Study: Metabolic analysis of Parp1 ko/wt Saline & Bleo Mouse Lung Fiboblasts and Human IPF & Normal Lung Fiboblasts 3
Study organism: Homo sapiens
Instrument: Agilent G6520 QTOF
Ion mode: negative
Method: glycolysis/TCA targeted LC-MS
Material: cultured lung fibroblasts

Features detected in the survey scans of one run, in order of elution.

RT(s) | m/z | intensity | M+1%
1939 | 935.964 | 1.2e3 | -
1939 | 223.017 | 8.7e2 | -
1939 | 785.976 | 8.6e2 | -
1939 | 209.069 | 8.0e2 | -
1939 | 177.038 | 7.8e2 | -
1939 | 199.168 | 7.8e2 | -
1939 | 303.229 | 7.6e2 | -
1939 | 112.985 | 6.5e2 | -
1939 | 1036.062 | 6.3e2 | -
1939 | 709.941 | 6.2e2 | -
1939 | 593.975 | 6.0e2 | -
1940 | 116.971 | 1.5e3 | -
1940 | 305.016 | 1.1e3 | -
1941 | 258.920 | 1.5e3 | -
1941 | 225.084 | 5.9e2 | -
1942 | 262.062 | 7.3e2 | -
1943 | 174.990 | 1.0e3 | -
1943 | 469.939 | 6.1e2 | -
1943 | 724.980 | 6.0e2 | -
1943 | 209.939 | 5.9e2 | -
1945 | 121.032 | 1.1e3 | -
1945 | 269.246 | 1.0e3 | -
1945 | 177.042 | 8.4e2 | -
1946 | 136.933 | 7.7e2 | -
1947 | 235.181 | 1.2e3 | -
1947 | 312.907 | 9.9e2 | -
1947 | 345.086 | 7.0e2 | -
1949 | 305.021 | 1.3e3 | -
1949 | 271.086 | 8.3e2 | -
1949 | 357.928 | 7.7e2 | -
1949 | 173.955 | 7.6e2 | -
1951 | 258.922 | 1.3e3 | -
1951 | 1007.995 | 9.1e2 | -
1951 | 250.041 | 7.5e2 | -
1951 | 994.019 | 6.4e2 | -
1952 | 151.053 | 9.6e2 | -
1953 | 116.928 | 8.3e2 | -
1954 | 211.067 | 6.7e2 | -
1954 | 130.087 | 6.6e2 | -
1955 | 286.910 | 8.5e2 | -
